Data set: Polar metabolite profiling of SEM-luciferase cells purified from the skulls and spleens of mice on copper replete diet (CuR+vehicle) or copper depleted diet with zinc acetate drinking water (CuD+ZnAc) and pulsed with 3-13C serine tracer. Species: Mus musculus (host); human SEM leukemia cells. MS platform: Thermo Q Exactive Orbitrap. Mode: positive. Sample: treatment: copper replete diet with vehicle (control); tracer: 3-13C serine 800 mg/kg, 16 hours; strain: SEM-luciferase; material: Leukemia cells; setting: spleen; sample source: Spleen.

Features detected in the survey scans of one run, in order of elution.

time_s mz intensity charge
331 168.076 2.2e5 -
331 210.059 1.9e5 -
331 420.296 1.2e5 -
331 483.379 1.1e5 -
331 202.070 1.0e5 -
331 135.101 1.0e5 -
332 74.023 2.3e5 -
332 160.017 2.1e5 -
332 527.401 1.1e5 -
333 396.373 1.3e5 -
335 104.070 1.6e6 1
335 176.127 4.8e5 -
335 211.178 1.2e5 -
335 164.091 1.2e5 -
336 182.189 4.5e5 -
336 84.080 3.6e5 -
336 330.046 1.3e5 -
337 116.143 1.5e5 -
338 152.056 6.6e5 -
338 75.099 1.4e5 -
338 215.064 1.0e5 -
339 175.147 1.0e5 -
340 118.081 5.6e5 -
340 185.164 4.1e5 -
340 410.051 4.0e5 -
340 428.059 3.1e5 -
340 294.072 2.6e5 -
340 118.051 1.7e5 -
340 433.306 1.2e5 -
341 144.080 1.1e5 -
341 435.913 1.1e5 -
343 162.008 1.2e5 -
344 119.015 6.6e5 -
344 118.081 5.2e5 -
344 282.110 3.6e5 -
344 134.117 3.2e5 -
344 118.052 1.8e5 -
344 136.042 1.6e5 -
344 451.910 1.4e5 -
344 234.072 1.3e5 -
344 443.308 1.2e5 -
344 452.903 1.2e5 -
344 406.112 1.1e5 -
345 86.060 1.2e5 -
345 846.876 1.0e5 -
346 146.117 8.4e5 -
346 545.996 3.2e5 -
346 118.093 1.5e5 -
347 77.091 6.7e5 -
348 514.025 2.2e5 -
348 503.375 9.7e4 -
350 118.081 5.9e5 -
350 543.980 1.9e5 -
350 205.117 1.5e5 -
350 120.092 1.3e5 -
350 242.218 1.3e5 -
350 366.281 1.2e5 -
350 156.101 1.1e5 -
351 96.080 1.6e5 -
351 137.065 1.0e5 -
351 445.310 9.8e4 -
352 116.065 1.1e6 -
352 118.091 2.6e5 -
352 119.092 1.5e5 -
352 95.060 1.1e5 -
353 116.066 1.1e6 -
353 240.104 5.4e5 -
353 118.082 5.2e5 -
353 166.072 4.6e5 -
353 286.023 2.5e5 -
353 839.885 1.7e5 -
353 432.255 1.1e5 -
353 401.169 1.1e5 -
353 350.289 1.1e5 -
354 159.112 4.2e5 -
354 128.143 3.3e5 -
354 333.007 1.8e5 -
354 123.096 1.7e5 -
354 288.019 1.3e5 -
354 353.308 1.0e5 -
355 117.067 6.7e5 -
355 284.089 3.5e5 -
356 500.341 1.9e5 -
356 764.541 1.4e5 -
356 174.127 1.2e5 -
356 310.099 1.1e5 -
356 702.503 1.1e5 -
356 306.069 9.9e4 -
358 116.066 1.6e6 -
358 837.888 6.2e5 1
358 852.860 3.6e5 1
358 242.120 3.4e5 -
358 118.122 3.4e5 -
358 514.281 2.1e5 -
358 512.009 1.7e5 -
358 858.868 1.7e5 -
358 709.458 1.3e5 -
358 115.050 1.3e5 -
358 199.000 1.2e5 -
359 118.082 3.5e5 -
360 116.078 3.9e5 -
361 116.103 6.2e5 -
361 116.060 2.4e5 -
361 280.081 1.7e5 -
361 116.084 1.6e5 -
361 116.056 1.4e5 -
361 116.053 1.3e5 -
362 201.159 2.9e5 -
362 208.062 1.8e5 -
363 116.074 1.5e6 -
363 117.067 9.7e5 -
363 283.123 7.9e5 -
363 304.138 7.5e5 -
363 116.036 5.6e5 -
363 159.157 5.6e5 -
363 258.101 5.4e5 -
363 238.070 4.8e5 -
363 374.087 4.2e5 -
363 808.115 3.1e5 -
363 467.158 2.9e5 -
363 373.152 2.8e5 -
363 270.066 2.7e5 -
363 334.099 2.3e5 -
363 394.142 1.8e5 -
363 231.129 1.6e5 -
363 429.264 1.4e5 -
363 161.091 1.3e5 -
363 360.999 1.2e5 -
364 139.050 1.4e6 -
364 118.074 1.1e6 -
364 116.077 5.3e5 -
364 121.081 3.8e5 -
364 116.062 3.8e5 -
364 116.079 3.2e5 -
364 788.139 2.8e5 -
364 404.096 2.4e5 -
364 217.079 2.0e5 -
366 116.105 4.3e5 -
366 118.077 4.2e5 -
366 75.075 3.8e5 -
366 295.117 2.0e5 -
366 217.151 1.5e5 -
366 150.112 1.2e5 -
367 116.067 1.4e6 -
367 155.010 9.9e5 -
367 176.037 4.2e5 -
367 228.083 2.9e5 -
367 257.071 2.7e5 -
367 318.152 1.8e5 -
367 191.102 1.8e5 -
367 358.180 1.5e5 -
367 806.909 1.3e5 -
367 221.014 1.0e5 -
368 226.119 1.3e6 -
368 117.067 9.7e5 -
368 281.103 3.7e5 -
368 824.118 3.4e5 -
368 248.070 2.7e5 -
368 838.135 2.6e5 -
368 104.107 2.4e5 -
368 192.086 2.3e5 -
368 243.128 2.0e5 -
368 187.070 2.0e5 -
368 327.152 1.9e5 -
368 247.134 1.6e5 -
368 184.060 1.6e5 -
368 126.054 1.5e5 -
368 188.110 1.4e5 -
368 160.180 1.3e5 -
368 357.197 1.2e5 -
369 206.100 1.3e6 -
369 352.107 7.0e5 -
369 247.123 6.7e5 -
369 310.164 6.0e5 -
369 384.168 2.9e5 -
369 159.076 2.5e5 -
369 167.081 2.4e5 -
369 363.075 2.2e5 -
369 273.064 2.2e5 -
369 338.120 2.1e5 -
369 358.144 1.9e5 -
369 380.136 1.9e5 -
369 172.036 1.4e5 -
370 217.115 1.3e6 -
370 157.060 9.3e5 -
370 463.062 8.9e5 1
370 182.047 7.5e5 -
370 140.126 6.6e5 -
370 275.079 5.9e5 -
370 270.137 5.5e5 -
370 202.070 5.0e5 -
370 227.111 4.0e5 -
370 244.075 3.4e5 -
370 221.089 2.9e5 -
370 147.076 2.7e5 -
370 439.075 2.6e5 -
370 145.169 2.6e5 -
370 172.060 2.4e5 -
370 205.080 2.3e5 -
370 241.112 2.2e5 -
370 158.026 2.1e5 -
371 187.107 1.4e6 -
371 244.088 1.3e6 1
371 537.970 1.2e6 1
371 478.145 1.1e6 2
371 261.137 9.0e5 -
371 778.485 6.0e5 1
371 457.086 5.3e5 -
371 350.961 4.9e5 -
371 219.094 3.8e5 -
371 230.109 3.1e5 -
371 303.071 2.8e5 -
371 219.016 2.6e5 -
371 244.123 2.5e5 -
371 127.050 2.3e5 -
371 225.084 2.2e5 -
371 95.060 2.1e5 -
371 485.041 2.1e5 -
371 796.509 2.1e5 -
371 159.091 2.0e5 -
371 227.099 1.9e5 -
371 257.118 1.7e5 -
373 160.096 1.3e6 -
373 442.074 7.5e5 -
373 273.100 4.5e5 -
373 157.096 4.2e5 -
373 384.134 4.0e5 -
373 955.317 3.8e5 1
373 814.431 3.6e5 1
373 462.066 2.8e5 -
373 796.589 2.6e5 -
373 614.449 2.5e5 -
373 424.066 2.5e5 -
373 441.078 2.4e5 -
373 176.991 2.0e5 -
373 746.533 1.9e5 -
373 485.365 1.4e5 -
374 197.043 9.5e5 -
374 121.064 7.1e5 -
374 279.061 6.2e5 -
374 203.065 5.7e5 -
374 141.018 3.5e5 -
374 260.189 3.5e5 -
374 480.086 3.2e5 -
374 322.118 3.0e5 -
374 314.111 2.8e5 -
374 155.033 2.6e5 -
374 348.054 2.4e5 -
374 173.044 2.3e5 -
374 117.076 2.2e5 -
374 114.066 2.2e5 -
374 489.332 1.9e5 -
374 142.086 1.7e5 -
374 156.065 1.6e5 -
374 249.102 1.6e5 -
374 294.106 1.5e5 -
374 366.033 1.5e5 -
375 261.053 1.1e6 -
375 322.063 8.8e5 -
375 213.096 7.5e5 -
375 184.180 6.9e5 -
375 171.089 5.3e5 -
375 746.572 5.2e5 1
375 173.055 5.1e5 -
375 501.360 5.1e5 -
375 142.095 4.8e5 -
375 263.054 4.5e5 -
375 126.102 4.2e5 -
375 288.193 3.7e5 -
375 263.080 3.7e5 -
375 343.243 3.0e5 -
375 112.075 2.7e5 -
375 359.237 2.6e5 -
375 768.522 2.4e5 -
375 878.437 1.9e5 -
375 219.131 1.9e5 -
375 185.164 1.9e5 -
376 183.028 3.7e5 -
376 95.049 2.2e5 -
377 227.052 1.5e6 -
377 191.104 1.3e6 -
377 121.064 1.1e6 -
377 156.074 7.2e5 -
377 209.042 7.1e5 -
377 289.063 5.0e5 -
377 128.070 3.9e5 -
377 91.054 3.4e5 -
377 206.079 3.1e5 -
377 186.112 2.8e5 -
377 547.092 2.3e5 -
377 555.079 2.3e5 -
377 151.096 2.1e5 -
377 201.086 2.0e5 -
377 267.039 1.7e5 -
377 709.458 1.5e5 -
378 137.059 4.8e5 -
378 226.042 4.5e5 -
378 218.110 2.9e5 -
378 164.070 2.8e5 -
378 809.556 2.6e5 -
378 162.008 2.2e5 -
378 71.938 1.8e5 -
379 130.067 9.5e5 -
379 307.028 9.3e5 -
379 182.072 6.9e5 -
379 127.075 6.8e5 -
379 454.151 5.8e5 -
379 114.091 5.2e5 -
379 183.077 5.0e5 -
379 783.540 4.8e5 -
379 499.037 4.0e5 -
379 702.978 3.8e5 -
379 278.077 3.2e5 -
379 173.080 3.1e5 -
379 382.115 3.1e5 -
379 326.070 2.7e5 -
379 210.194 2.5e5 -
379 813.587 2.1e5 -
379 417.186 2.1e5 -
379 100.075 2.0e5 -
379 175.147 1.6e5 -
381 308.122 8.8e5 -
381 182.090 7.4e5 -
381 354.320 5.1e5 -
381 112.050 4.8e5 -
381 224.055 4.5e5 -
381 221.110 4.5e5 -
381 262.121 4.4e5 -
381 301.020 4.4e5 -
381 301.041 4.4e5 -
381 101.070 4.2e5 -
381 116.106 3.5e5 -
381 144.096 2.8e5 -
381 263.087 2.6e5 -
381 169.169 2.3e5 -
381 750.375 2.2e5 -
381 119.083 2.1e5 -
381 247.082 2.1e5 -
382 762.560 5.3e5 -
382 113.023 4.0e5 -
382 733.523 2.2e5 -
383 189.086 9.2e5 -
383 262.084 7.6e5 -
383 319.050 7.2e5 -
383 789.588 5.0e5 -
383 735.539 4.7e5 -
383 367.031 4.3e5 -
383 223.104 3.1e5 -
383 768.558 3.1e5 -
383 149.044 3.1e5 -
383 243.044 2.8e5 -
383 116.042 2.8e5 -
383 209.152 2.7e5 -
383 150.026 2.5e5 -
383 468.360 2.5e5 -
383 156.080 2.1e5 -
383 366.281 1.8e5 -
383 836.585 1.6e5 -
383 110.071 1.6e5 -
383 708.480 1.5e5 -
384 286.239 6.7e5 -
384 162.125 5.1e5 -
384 402.108 4.8e5 -
384 210.041 3.4e5 -
384 153.040 3.0e5 -
384 376.007 3.0e5 -
384 343.217 2.4e5 -
384 177.142 2.3e5 -
384 144.157 2.2e5 -
384 117.102 2.2e5 -
384 256.169 2.0e5 -
384 91.713 1.9e5 -
384 389.012 1.6e5 -
384 227.172 1.5e5 -
385 161.091 1.2e6 -
385 410.352 7.9e5 -
385 171.076 6.5e5 -
385 813.653 2.7e5 -
385 152.070 2.7e5 -
385 186.148 2.1e5 -
385 489.331 1.9e5 -
385 296.086 1.5e5 -
385 250.982 1.4e5 -
386 162.102 1.4e6 -
386 162.055 8.4e5 -
386 463.063 3.6e5 -
386 251.179 3.3e5 -
386 281.130 3.2e5 -
386 506.224 2.4e5 -
386 157.133 2.3e5 -
386 769.561 1.9e5 -
386 380.318 1.9e5 -
386 129.102 1.9e5 -
386 165.018 1.7e5 -
386 119.092 1.6e5 -
387 457.278 1.4e6 -
387 722.476 1.1e6 1
387 445.357 6.6e5 -
387 144.065 6.6e5 -
387 312.103 4.2e5 -
